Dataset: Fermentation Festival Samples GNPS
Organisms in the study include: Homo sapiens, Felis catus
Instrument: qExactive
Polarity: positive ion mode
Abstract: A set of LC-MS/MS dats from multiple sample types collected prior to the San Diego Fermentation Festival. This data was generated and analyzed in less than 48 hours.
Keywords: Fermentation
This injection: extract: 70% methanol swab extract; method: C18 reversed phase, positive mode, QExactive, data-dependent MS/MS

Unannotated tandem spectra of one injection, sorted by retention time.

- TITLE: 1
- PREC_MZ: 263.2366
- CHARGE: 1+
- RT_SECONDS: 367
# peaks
263.2365 | 90.09
245.2259 | 100.00
219.2104 | 6.77
217.1954 | 4.56
203.1793 | 5.91
189.1635 | 13.39
179.1789 | 9.42
177.1637 | 5.76
175.1478 | 21.69
165.1635 | 13.89
163.1479 | 18.53
161.1321 | 29.81
151.1478 | 10.17
149.1322 | 20.35
147.1167 | 31.79
141.1270 | 4.83
137.1323 | 14.83
137.0961 | 5.70
135.1167 | 22.62
133.1011 | 32.54
123.1168 | 29.96
121.1012 | 26.22
119.0856 | 22.27
113.0960 | 4.22
111.0806 | 4.92
109.1014 | 56.15
107.0858 | 15.28
105.0701 | 12.93

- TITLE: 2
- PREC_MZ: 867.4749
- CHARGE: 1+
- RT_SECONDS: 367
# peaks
445.2319 | 100.00
389.1692 | 24.44
371.1588 | 6.05
345.1790 | 1.31
343.1638 | 4.91
333.1065 | 4.74
315.0961 | 15.64
287.1010 | 1.43
259.0338 | 7.11
179.0675 | 4.30
177.0285 | 1.10

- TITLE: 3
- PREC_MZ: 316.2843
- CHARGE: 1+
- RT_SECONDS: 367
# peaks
263.2367 | 30.59
245.2259 | 70.70
193.1585 | 12.43
189.1635 | 23.77
179.1427 | 18.76
175.1478 | 34.13
173.1171 | 35.86
165.1632 | 11.93
165.1271 | 19.40
163.1480 | 26.68
161.1323 | 46.48
155.1064 | 33.62
151.1116 | 25.34
149.1323 | 29.22
147.1166 | 54.54
139.1117 | 33.54
137.1323 | 22.50
137.0961 | 25.10
135.1167 | 36.55
133.1011 | 64.50
123.1169 | 35.25
121.1012 | 55.27
119.0855 | 38.77
111.1170 | 50.05
111.0807 | 13.59
109.1014 | 100.00
107.0857 | 35.62
105.0700 | 19.35

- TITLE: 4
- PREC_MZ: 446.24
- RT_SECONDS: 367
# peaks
446.2354 | 100.00
390.1727 | 44.38
389.1693 | 10.72
372.1618 | 9.55
371.1586 | 2.34
346.1829 | 3.40
344.1673 | 17.13
343.1638 | 5.34
334.1101 | 12.52
333.1065 | 8.14
316.0995 | 38.01
315.0960 | 24.24
290.1205 | 1.53
289.1164 | 1.59
288.1048 | 5.82
287.1007 | 4.14
278.0482 | 1.40
277.0445 | 1.62
260.0371 | 17.26
259.0337 | 26.15
231.0377 | 1.30
202.9711 | 1.16
180.0710 | 12.33
179.0676 | 17.86
178.0314 | 1.31
177.0284 | 5.55
121.1006 | 1.13
109.1010 | 1.16

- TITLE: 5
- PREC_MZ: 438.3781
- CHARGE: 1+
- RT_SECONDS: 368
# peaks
239.1484 | 21.74
195.1221 | 6.85
183.2111 | 2.31
177.1120 | 15.60
151.0962 | 6.20
133.0858 | 100.00
127.1481 | 2.06
117.0912 | 2.86
113.1327 | 3.06
111.1172 | 2.61

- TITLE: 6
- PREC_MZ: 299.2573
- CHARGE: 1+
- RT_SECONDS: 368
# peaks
263.2361 | 48.85
245.2258 | 95.17
193.1584 | 18.53
189.1636 | 37.92
179.1788 | 22.81
179.1431 | 25.05
175.1481 | 45.78
165.1274 | 30.59
163.1479 | 40.72
161.1322 | 64.21
155.1428 | 35.13
151.1115 | 29.59
149.1321 | 45.29
147.1164 | 67.14
141.1271 | 21.67
137.1323 | 30.49
137.0960 | 22.80
135.1166 | 40.80
133.1011 | 76.17
125.1323 | 17.10
123.1168 | 60.40
123.0803 | 15.53
121.1013 | 48.29
119.0856 | 50.78
111.1170 | 68.02
109.1013 | 100.00
107.0858 | 39.21
105.0702 | 30.86

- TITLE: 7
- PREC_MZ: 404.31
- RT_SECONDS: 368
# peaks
401.0899 | 2.27
363.1975 | 2.15
290.0594 | 2.14
272.6989 | 1.90
242.0850 | 2.07
186.0842 | 3.60
185.0797 | 4.46
177.1119 | 20.15
161.1149 | 2.23
157.0129 | 7.68
155.0998 | 2.55
151.0962 | 1.98
146.0940 | 3.96
139.0020 | 2.91
133.0859 | 100.00
130.0212 | 2.63
129.0180 | 14.50
124.0809 | 9.81
117.9900 | 2.15
117.0912 | 3.49
117.0547 | 4.11
102.0678 | 14.10

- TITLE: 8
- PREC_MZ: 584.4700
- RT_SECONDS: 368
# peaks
447.3466 | 2.34
371.2273 | 1.08
283.1744 | 1.18
239.1485 | 1.39
221.1381 | 1.62
195.1232 | 1.25
191.0910 | 1.18
177.1119 | 24.05
175.0957 | 2.28
163.0965 | 1.08
147.1014 | 1.12
147.0650 | 2.86
141.1635 | 1.57
135.1011 | 1.05
133.0858 | 100.00
131.0700 | 6.66
127.1480 | 2.93
125.1328 | 2.36
121.0861 | 1.19
117.0911 | 7.51
113.1325 | 2.33
111.1169 | 3.06
107.0705 | 1.07
103.0756 | 3.30
103.0392 | 26.83

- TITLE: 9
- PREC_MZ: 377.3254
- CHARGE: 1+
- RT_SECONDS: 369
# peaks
195.1227 | 29.47
177.1121 | 14.67
151.0963 | 18.36
133.0858 | 100.00
114.0664 | 1.12
113.1325 | 1.40
111.1162 | 1.59
107.0704 | 11.07

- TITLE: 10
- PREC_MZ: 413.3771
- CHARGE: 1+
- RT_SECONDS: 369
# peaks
413.3776 | 30.20
395.3666 | 100.00
255.2100 | 24.18
241.1946 | 15.92
227.1788 | 10.86
215.1790 | 12.04
213.1634 | 26.32
201.1634 | 17.91
199.1477 | 10.78
187.1478 | 17.33
177.1271 | 10.41
175.1478 | 11.30
173.1323 | 27.29
163.1477 | 9.16
161.1321 | 25.24
159.1166 | 53.22
149.1323 | 13.62
147.1166 | 23.93
145.1010 | 18.35
135.1167 | 15.31
133.1010 | 20.57
131.0856 | 9.97
123.1169 | 13.24
121.1012 | 14.34
119.0856 | 11.57
109.1013 | 19.79
107.0858 | 12.38
105.0701 | 21.17

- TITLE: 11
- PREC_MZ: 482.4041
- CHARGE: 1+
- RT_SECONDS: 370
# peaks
283.1744 | 10.72
239.1483 | 4.95
195.1224 | 5.32
183.2100 | 2.34
177.1119 | 19.53
151.0962 | 2.34
133.0858 | 100.00
127.1480 | 1.42
125.1327 | 1.12
117.0912 | 2.91
113.1326 | 2.10
111.1169 | 2.72

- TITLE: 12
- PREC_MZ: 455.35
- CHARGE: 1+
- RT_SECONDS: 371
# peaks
455.3516 | 43.26
437.3408 | 53.76
419.3307 | 5.37
283.2057 | 2.17
247.1687 | 27.78
243.1741 | 4.29
233.1531 | 39.82
231.1742 | 7.89
229.1583 | 71.63
215.1430 | 8.06
207.1740 | 100.00
205.1583 | 2.11
189.1634 | 30.81
187.1471 | 2.57
177.1125 | 2.87
175.1114 | 4.55
163.1482 | 3.79
147.1166 | 3.03
145.1007 | 1.76
135.1168 | 4.37
133.1008 | 5.62
133.0859 | 11.00
123.1163 | 1.76
121.1009 | 2.29
119.0858 | 4.31
109.1016 | 3.48
107.0854 | 2.30
102.0674 | 2.28

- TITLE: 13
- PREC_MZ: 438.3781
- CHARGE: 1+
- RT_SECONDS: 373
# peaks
239.1484 | 22.03
195.1226 | 7.81
177.1119 | 14.81
151.0963 | 8.86
133.0858 | 100.00
117.0912 | 2.35
111.1168 | 2.40

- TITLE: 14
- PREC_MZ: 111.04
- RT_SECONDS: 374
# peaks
111.0920 | 36.04
111.0807 | 100.00
111.0441 | 39.82

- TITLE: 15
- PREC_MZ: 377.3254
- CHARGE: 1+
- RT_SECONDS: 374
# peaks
280.7642 | 1.32
195.1224 | 31.01
193.7689 | 1.44
177.1114 | 12.00
151.0959 | 12.47
141.9916 | 1.41
133.0858 | 100.00
111.8727 | 1.11
111.1167 | 1.46
107.0705 | 8.58

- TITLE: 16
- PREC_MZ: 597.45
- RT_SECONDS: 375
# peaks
447.3452 | 3.65
177.1120 | 13.42
133.0858 | 100.00
131.0699 | 3.60
127.1483 | 1.41
117.0913 | 12.49
111.1170 | 3.31
107.0858 | 1.37

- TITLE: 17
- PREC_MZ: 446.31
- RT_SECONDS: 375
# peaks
428.3564 | 1.21
410.3546 | 1.70
400.3673 | 1.57
382.3545 | 3.72
281.1378 | 12.43
253.1428 | 1.72
235.1325 | 2.59
225.0753 | 26.39
207.1376 | 1.20
207.0648 | 100.00
197.0808 | 5.49
179.0699 | 38.75
159.1164 | 1.03
151.0753 | 1.91
133.0860 | 2.32
125.0597 | 5.23
109.1015 | 1.09
107.0857 | 1.23
101.0236 | 2.37

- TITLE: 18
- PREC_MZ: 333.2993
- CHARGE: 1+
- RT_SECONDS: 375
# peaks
216.2550 | 3.93
151.0963 | 100.00
133.0858 | 44.60
107.0705 | 16.36

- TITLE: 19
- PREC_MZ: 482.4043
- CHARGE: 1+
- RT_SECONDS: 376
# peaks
283.1746 | 11.03
239.1487 | 4.60
221.1373 | 1.16
195.1224 | 5.24
183.2101 | 1.23
177.1119 | 21.45
151.0965 | 2.50
133.0858 | 100.00
127.1479 | 1.22
117.0911 | 1.77
111.1171 | 1.60

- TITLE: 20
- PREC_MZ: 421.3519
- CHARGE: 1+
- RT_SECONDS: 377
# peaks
416.1859 | 2.49
239.1485 | 11.09
195.1223 | 5.85
177.1120 | 11.04
151.0963 | 7.34
133.0859 | 100.00
121.1014 | 2.12
109.1015 | 3.03
107.0706 | 2.05

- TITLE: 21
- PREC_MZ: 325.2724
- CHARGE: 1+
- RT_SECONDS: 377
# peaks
325.2708 | 81.40
307.2628 | 42.77
289.2516 | 12.40
187.1473 | 13.00
183.1375 | 12.83
181.1582 | 7.26
173.1322 | 11.45
167.1427 | 9.96
163.1483 | 11.44
159.1163 | 7.95
153.1273 | 12.18
151.1479 | 10.34
149.1326 | 17.82
147.1165 | 13.26
145.1012 | 7.24
141.1274 | 13.40
137.1324 | 26.37
135.1168 | 24.93
133.1012 | 19.08
131.0852 | 8.61
127.1119 | 7.10
123.1169 | 64.50
121.1013 | 29.20
119.0854 | 10.46
111.0804 | 6.83
109.1014 | 100.00
107.0857 | 20.19
105.0702 | 6.93

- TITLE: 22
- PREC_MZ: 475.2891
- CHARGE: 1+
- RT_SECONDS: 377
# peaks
447.3453 | 1.49
271.0806 | 1.40
243.0859 | 4.74
225.0754 | 6.15
215.0909 | 1.05
215.0183 | 20.59
197.0802 | 3.63
197.0077 | 3.60
187.0235 | 100.00
169.0129 | 65.67
159.0286 | 52.34
141.0180 | 52.59
135.1163 | 1.14
123.0077 | 11.64
121.1012 | 1.18
113.0234 | 1.34

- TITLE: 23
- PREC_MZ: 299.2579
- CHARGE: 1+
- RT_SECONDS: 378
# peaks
263.2364 | 28.37
245.2260 | 63.33
235.2410 | 19.35
189.1633 | 19.87
179.1428 | 7.28
175.1480 | 22.28
165.1637 | 9.30
165.1275 | 8.02
163.1478 | 24.21
161.1322 | 34.11
155.1424 | 6.81
151.1476 | 13.34
151.1115 | 12.20
149.1323 | 19.12
147.1167 | 27.32
141.1267 | 7.42
141.0181 | 9.54
137.1324 | 30.86
137.0962 | 24.94
135.1166 | 24.87
133.1010 | 34.28
123.1169 | 61.91
121.1012 | 30.35
119.0858 | 21.64
111.1169 | 22.80
109.1014 | 100.00
107.0858 | 17.66
105.0703 | 9.26

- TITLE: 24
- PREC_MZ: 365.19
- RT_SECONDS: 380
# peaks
347.2957 | 1.19
337.1667 | 6.92
333.1994 | 1.19
324.1932 | 1.92
319.1561 | 87.40
301.1455 | 100.00
299.1300 | 25.44
297.1149 | 4.42
283.1347 | 11.19
281.1193 | 28.61
279.1040 | 8.51
203.0519 | 3.62
185.0412 | 2.93
158.9966 | 1.07
152.0996 | 7.15
151.0963 | 13.78
134.0889 | 2.31
133.0860 | 5.25
121.1009 | 2.17
107.0705 | 1.12

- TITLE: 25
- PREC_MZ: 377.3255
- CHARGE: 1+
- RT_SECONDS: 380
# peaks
345.0793 | 1.20
331.1638 | 1.14
212.8045 | 1.06
207.7694 | 1.02
195.1223 | 32.40
177.1119 | 10.66
159.1167 | 2.35
157.1012 | 2.03
151.0965 | 13.79
149.1329 | 1.06
133.0859 | 100.00
111.1167 | 1.45
107.0705 | 10.58

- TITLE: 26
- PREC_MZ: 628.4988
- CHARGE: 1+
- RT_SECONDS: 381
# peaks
447.3472 | 2.25
409.1257 | 1.47
261.1103 | 1.69
221.1382 | 1.40
197.2261 | 2.41
177.1118 | 20.06
175.0961 | 1.57
141.1634 | 2.03
133.0858 | 100.00
131.0703 | 3.52
127.1481 | 3.22
125.1321 | 1.44
117.0910 | 10.70
113.1327 | 2.62
111.1170 | 3.62
103.0757 | 1.67

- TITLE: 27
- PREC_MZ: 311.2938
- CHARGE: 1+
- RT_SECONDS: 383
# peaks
293.2823 | 11.92
293.2102 | 5.43
275.2726 | 30.16
237.1120 | 11.44
219.2106 | 18.37
209.1157 | 17.34
205.1945 | 14.46
191.1791 | 19.44
181.1587 | 11.04
181.0854 | 9.67
177.1634 | 32.59
167.1429 | 18.31
163.1478 | 50.85
153.1270 | 26.30
153.0905 | 11.34
149.1323 | 73.08
139.1114 | 39.74
137.1324 | 13.93
135.1167 | 83.66
125.1324 | 9.35
125.0962 | 39.76
123.1167 | 30.40
121.1012 | 71.97
115.0754 | 11.21
111.1169 | 37.05
111.0806 | 28.39
109.1013 | 64.12
107.0857 | 100.00

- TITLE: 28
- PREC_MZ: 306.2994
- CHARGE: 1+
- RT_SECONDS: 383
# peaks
210.2253 | 4.19
145.9108 | 3.86
137.0595 | 21.24
123.1171 | 4.21
113.9639 | 33.45
107.0704 | 100.00

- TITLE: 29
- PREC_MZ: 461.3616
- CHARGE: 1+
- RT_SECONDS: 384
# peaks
443.3517 | 17.70
425.3419 | 3.70
415.3569 | 13.88
397.3479 | 2.50
379.3357 | 2.83
275.2728 | 7.68
273.2574 | 1.77
179.1065 | 7.55
177.1637 | 2.92
163.1476 | 3.97
161.1321 | 1.72
153.0908 | 100.00
149.1322 | 3.51
147.1164 | 2.14
145.1010 | 2.11
137.1325 | 2.45
135.1167 | 5.49
133.1015 | 2.29
125.0963 | 2.97
123.1170 | 2.37
121.1013 | 2.97
113.0599 | 3.44
111.1170 | 2.84
111.0805 | 2.81
109.1014 | 6.29
109.0650 | 5.98
107.0857 | 4.89
105.0698 | 1.72

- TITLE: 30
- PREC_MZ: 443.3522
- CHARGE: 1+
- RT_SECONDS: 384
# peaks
443.3462 | 100.00
425.3426 | 11.00
407.3303 | 14.10
389.3199 | 3.41
379.3376 | 3.59
343.2984 | 4.01
285.1837 | 6.37
267.1738 | 2.86
211.1480 | 1.93
201.1276 | 3.03
191.1068 | 2.08
185.1325 | 1.87
183.1161 | 2.86
175.1114 | 2.58
173.0959 | 2.91
159.1169 | 2.10
157.1013 | 1.81
149.1327 | 2.58
147.1167 | 3.49
145.1009 | 2.35
137.1323 | 2.06
135.1167 | 3.53
133.1011 | 3.57
123.1169 | 2.13
121.1015 | 2.68
119.0856 | 3.29
109.1015 | 4.09
107.0857 | 2.99

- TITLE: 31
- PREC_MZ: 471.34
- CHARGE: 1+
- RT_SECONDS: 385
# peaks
453.3356 | 100.00
435.3248 | 6.12
425.3409 | 19.67
407.3315 | 2.31
383.3302 | 18.46
367.3003 | 2.17
366.2894 | 1.39
365.3209 | 1.07
339.2678 | 1.38
247.1690 | 1.03
233.1537 | 1.17
229.1588 | 4.46
121.1012 | 1.19
109.1013 | 1.36
107.0854 | 1.09

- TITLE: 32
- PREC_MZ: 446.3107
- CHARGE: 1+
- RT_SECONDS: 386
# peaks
428.3605 | 1.13
410.3474 | 1.36
320.2263 | 1.30
281.1374 | 2.26
253.1425 | 5.20
243.0864 | 4.03
225.0754 | 100.00
207.1377 | 2.81
207.0651 | 7.35
197.0807 | 26.27
179.0700 | 25.42
153.0908 | 2.72
151.0752 | 10.92
125.0962 | 9.03
125.0602 | 1.00
109.1013 | 1.26
107.0858 | 3.58

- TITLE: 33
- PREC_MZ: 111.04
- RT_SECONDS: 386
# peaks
111.0918 | 38.21
111.0806 | 100.00
111.0443 | 40.82

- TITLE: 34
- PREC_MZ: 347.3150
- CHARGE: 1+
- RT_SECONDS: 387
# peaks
310.2812 | 2.14
283.2885 | 2.07
272.2641 | 2.00
151.0962 | 100.00
133.0858 | 67.24
117.0916 | 2.40
111.1174 | 2.12
109.1013 | 7.52
107.0859 | 2.71
107.0705 | 18.05

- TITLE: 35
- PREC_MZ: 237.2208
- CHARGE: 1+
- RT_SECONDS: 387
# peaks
237.2209 | 91.65
219.2104 | 100.00
191.1790 | 4.20
181.1579 | 1.28
179.1791 | 1.50
177.1635 | 11.31
167.1430 | 2.07
165.1637 | 1.68
163.1478 | 34.57
153.1273 | 4.96
153.0905 | 3.91
151.1479 | 5.42
149.1323 | 47.90
139.1118 | 6.57
137.1322 | 22.88
135.1167 | 66.46
135.0805 | 1.95
127.1117 | 1.99
125.1329 | 4.40
125.0962 | 9.26
123.1170 | 33.86
121.1012 | 60.06
113.0962 | 5.13
111.1172 | 12.62
111.0807 | 13.05
111.0442 | 5.33
109.1014 | 43.53
107.0858 | 60.25

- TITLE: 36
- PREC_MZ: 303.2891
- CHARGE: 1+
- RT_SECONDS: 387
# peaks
268.1698 | 5.04
259.1634 | 5.77
257.2860 | 3.56
161.1327 | 3.92
145.0857 | 14.10
135.1164 | 4.39
122.9769 | 3.06
107.0705 | 100.00

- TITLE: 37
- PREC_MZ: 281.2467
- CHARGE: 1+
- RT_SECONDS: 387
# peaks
263.2371 | 4.72
253.2521 | 100.00
245.2263 | 6.38
225.1623 | 1.39
219.1740 | 1.71
189.1637 | 1.97
171.1160 | 1.95
161.1324 | 5.80
157.1010 | 1.54
151.1473 | 1.83
151.1121 | 1.98
151.0739 | 1.57
149.1326 | 1.99
147.1165 | 6.87
137.1327 | 5.13
137.0959 | 1.92
135.1166 | 3.85
133.1008 | 10.58
125.0965 | 1.40
123.1170 | 12.94
123.0806 | 2.06
121.1011 | 6.06
119.0859 | 7.38
111.1169 | 8.10
111.0808 | 2.05
109.1014 | 25.42
107.0858 | 5.63
105.0701 | 5.06

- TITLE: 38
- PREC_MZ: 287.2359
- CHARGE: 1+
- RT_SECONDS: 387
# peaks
287.2362 | 100.00
269.2248 | 5.84
269.1523 | 1.49
245.1890 | 4.25
231.1744 | 10.75
229.1943 | 1.18
227.1792 | 1.21
213.1638 | 3.80
203.1422 | 1.49
199.1481 | 1.68
189.1629 | 1.26
175.1115 | 1.14
163.1115 | 38.06
149.0961 | 1.52
147.1162 | 0.98
145.1008 | 1.15
137.0954 | 5.29
135.1163 | 5.01
133.1011 | 1.43
125.0961 | 1.48
123.1169 | 4.78
121.1010 | 1.02
119.0853 | 1.11
111.1168 | 1.27
109.1012 | 6.39
109.0650 | 1.33
107.0857 | 3.49
105.0700 | 0.98

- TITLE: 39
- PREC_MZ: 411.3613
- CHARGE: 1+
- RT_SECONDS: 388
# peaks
411.3617 | 100.00
393.3508 | 72.80
253.1947 | 16.11
252.1863 | 5.70
239.1789 | 9.38
229.1583 | 10.02
225.1633 | 10.82
213.1635 | 8.47
211.1478 | 12.24
199.1478 | 10.83
197.1321 | 10.31
185.1322 | 9.24
175.1115 | 9.28
173.1322 | 6.96
171.1164 | 10.35
161.1321 | 7.60
159.1166 | 19.14
157.1009 | 27.29
149.1325 | 6.40
147.1165 | 8.84
145.1009 | 9.16
135.1167 | 8.91
133.1012 | 7.53
123.1169 | 7.18
121.1013 | 6.29
111.1170 | 6.99
109.1013 | 12.27
107.0856 | 6.01

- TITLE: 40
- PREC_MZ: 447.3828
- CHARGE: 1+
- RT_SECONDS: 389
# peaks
429.3769 | 31.49
411.3636 | 89.94
393.3514 | 100.00
353.3183 | 11.47
271.2055 | 11.64
253.1938 | 12.93
213.1633 | 11.09
211.1472 | 11.77
199.1482 | 13.20
189.1272 | 14.29
185.1326 | 17.38
175.1115 | 29.27
173.1321 | 15.77
171.1164 | 15.91
159.1167 | 22.23
157.1011 | 35.82
149.1326 | 12.10
147.1162 | 18.92
145.1011 | 13.07
135.1165 | 13.33
133.1010 | 19.34
131.0854 | 12.78
123.1166 | 14.20
121.1012 | 15.77
111.1172 | 14.81
109.1014 | 23.29
107.0857 | 10.82
105.0703 | 12.19

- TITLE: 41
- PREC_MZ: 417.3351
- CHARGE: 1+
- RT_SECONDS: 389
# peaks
417.3382 | 36.00
399.3270 | 100.00
381.3109 | 59.44
371.3307 | 14.87
363.3030 | 25.77
353.3201 | 44.83
287.2000 | 33.56
261.2562 | 48.54
247.2415 | 26.32
199.1481 | 24.86
191.1067 | 61.55
177.1641 | 24.96
173.1324 | 32.42
163.1477 | 48.49
159.1171 | 32.95
149.1324 | 36.86
147.1164 | 32.75
145.1011 | 36.13
135.1168 | 87.96
133.1010 | 39.00
123.1171 | 30.84
121.1013 | 42.51
119.0856 | 28.99
111.1172 | 26.46
111.0805 | 15.24
109.1013 | 59.19
107.0859 | 34.74
105.0702 | 26.02

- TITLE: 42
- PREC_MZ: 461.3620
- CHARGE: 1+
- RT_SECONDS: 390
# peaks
443.3553 | 27.45
425.3411 | 81.05
407.3302 | 36.52
397.3478 | 36.35
379.3353 | 100.00
285.1836 | 46.02
257.1896 | 23.10
257.1538 | 22.38
243.1382 | 24.56
239.1792 | 69.96
227.1787 | 25.02
225.1631 | 32.22
213.1635 | 34.50
211.1475 | 29.01
199.1480 | 51.25
197.1321 | 36.18
185.1325 | 38.29
183.1166 | 26.82
161.1326 | 24.22
159.1168 | 25.48
153.0908 | 86.66
147.1173 | 23.38
145.1010 | 31.55
135.1166 | 29.56
133.1012 | 32.44
121.1014 | 26.75
109.1014 | 34.17
107.0857 | 30.54

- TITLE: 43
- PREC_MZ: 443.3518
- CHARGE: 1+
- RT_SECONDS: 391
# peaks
425.3415 | 44.24
407.3300 | 33.28
397.3471 | 26.25
379.3357 | 90.33
285.1852 | 33.45
257.1894 | 27.95
239.1789 | 100.00
225.1633 | 42.75
213.1635 | 38.45
211.1479 | 38.34
199.1477 | 69.48
197.1321 | 50.93
191.1064 | 22.54
185.1323 | 55.68
183.1165 | 44.27
171.1163 | 29.48
161.1324 | 26.85
159.1168 | 38.42
157.1010 | 38.90
147.1163 | 27.80
145.1010 | 53.77
143.0855 | 31.56
135.1168 | 22.25
133.1012 | 36.12
131.0854 | 24.24
109.1014 | 34.91
107.0858 | 27.45
105.0702 | 22.78

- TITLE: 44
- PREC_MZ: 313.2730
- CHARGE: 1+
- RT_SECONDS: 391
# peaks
313.2733 | 100.00
257.2467 | 16.25
239.2361 | 5.47
187.1695 | 1.23
183.1385 | 0.99
177.1631 | 1.16
169.1223 | 7.54
165.1635 | 1.33
163.1474 | 1.68
159.1377 | 1.23
155.1060 | 1.58
151.1478 | 1.68
151.1110 | 1.29
149.1328 | 1.35
141.1267 | 1.20
139.1118 | 1.13
137.1323 | 7.57
135.1167 | 1.57
133.1012 | 1.77
125.1326 | 1.13
125.0958 | 1.47
123.1168 | 17.25
121.1012 | 1.93
117.0910 | 2.09
111.1172 | 4.99
109.1014 | 35.62
107.0855 | 1.34
103.0757 | 8.14

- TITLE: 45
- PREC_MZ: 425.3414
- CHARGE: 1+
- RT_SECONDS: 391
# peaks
425.3466 | 64.60
407.3324 | 31.32
379.3363 | 93.46
285.1842 | 42.70
243.1378 | 30.74
239.1790 | 100.00
227.1793 | 28.25
225.1633 | 45.97
213.1633 | 46.85
211.1474 | 39.38
199.1480 | 72.75
197.1322 | 59.23
191.1067 | 31.84
185.1324 | 67.58
183.1166 | 43.58
171.1165 | 35.03
161.1323 | 35.84
159.1166 | 35.47
157.1012 | 39.43
149.1322 | 32.08
147.1167 | 34.30
145.1009 | 41.60
135.1168 | 43.75
133.1012 | 34.45
121.1014 | 32.03
109.1013 | 41.41
107.0858 | 35.16
105.0702 | 29.32

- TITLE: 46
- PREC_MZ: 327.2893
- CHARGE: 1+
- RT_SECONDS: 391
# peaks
291.2671 | 27.71
273.2573 | 54.30
189.1630 | 26.66
179.1427 | 21.74
175.1475 | 32.40
169.1223 | 10.16
165.1277 | 25.37
161.1322 | 47.56
151.1115 | 11.51
149.1320 | 34.16
147.1166 | 46.48
141.1273 | 47.12
137.1321 | 33.42
137.0959 | 19.87
135.1168 | 55.18
133.1013 | 50.20
127.1120 | 33.98
125.1324 | 10.56
123.1169 | 72.56
123.0802 | 11.27
121.1013 | 63.62
119.0854 | 36.38
113.0965 | 21.28
111.1171 | 66.99
111.0804 | 19.46
109.1014 | 100.00
107.0856 | 32.59
105.0702 | 31.23

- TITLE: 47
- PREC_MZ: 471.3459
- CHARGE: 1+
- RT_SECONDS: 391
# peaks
453.3357 | 11.32
435.3243 | 8.65
411.3251 | 100.00
393.3152 | 8.53
383.3297 | 5.78
375.2545 | 3.20
369.3145 | 43.58
351.3035 | 6.38
341.2835 | 2.44
339.2674 | 2.94
213.1639 | 2.47
205.1586 | 4.69
203.1787 | 2.57
191.1792 | 12.05
189.1632 | 3.27
187.1479 | 3.51
163.1476 | 2.55
161.1323 | 16.15
149.1323 | 3.91
147.1167 | 7.29
137.1324 | 3.48
135.1167 | 4.19
133.1010 | 3.71
123.1170 | 4.52
121.1012 | 5.61
119.0857 | 2.38
109.1015 | 5.55
107.0859 | 3.82

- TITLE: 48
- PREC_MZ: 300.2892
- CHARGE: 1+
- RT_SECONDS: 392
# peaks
300.2892 | 51.61
282.2790 | 41.60
265.2517 | 16.96
247.2413 | 26.05
240.2683 | 12.29
226.2529 | 5.90
191.1791 | 11.99
177.1633 | 14.03
167.1434 | 4.34
163.1474 | 21.53
156.1386 | 4.34
153.1273 | 7.13
149.1324 | 36.72
142.1225 | 5.91
139.1115 | 23.77
137.1324 | 4.80
135.1167 | 60.64
128.1073 | 21.70
125.1325 | 19.08
125.0961 | 21.50
123.1168 | 22.27
121.1011 | 58.40
114.0915 | 50.83
111.1170 | 100.00
111.0808 | 33.57
109.1013 | 42.24
107.0858 | 32.32
100.0760 | 51.07

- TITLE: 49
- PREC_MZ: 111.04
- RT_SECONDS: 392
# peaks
101.1211 | 100.00

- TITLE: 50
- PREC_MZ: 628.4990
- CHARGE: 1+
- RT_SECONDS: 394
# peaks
447.3474 | 2.02
395.3587 | 2.24
221.1378 | 1.11
197.2260 | 1.02
177.1118 | 20.47
135.1014 | 1.16
133.0858 | 100.00
131.0705 | 3.62
125.1326 | 1.84
117.0911 | 13.96
113.1325 | 1.02
111.1170 | 6.47
103.0757 | 2.58

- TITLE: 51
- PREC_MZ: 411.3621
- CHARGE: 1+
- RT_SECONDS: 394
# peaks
411.3608 | 100.00
393.3509 | 48.05
253.1947 | 11.33
252.1868 | 5.48
239.1788 | 5.03
225.1633 | 6.44
221.2258 | 5.04
211.1478 | 8.07
199.1478 | 4.90
197.1322 | 6.82
185.1322 | 5.20
177.1271 | 9.16
175.1115 | 7.29
173.1322 | 5.07
171.1164 | 7.44
161.1322 | 5.42
159.1166 | 21.95
157.1010 | 16.49
149.1323 | 4.56
147.1165 | 6.06
145.1010 | 6.68
135.1167 | 6.01
133.1009 | 6.56
131.0857 | 4.86
123.1168 | 5.69
121.1012 | 5.87
109.1014 | 7.63
107.0858 | 5.08
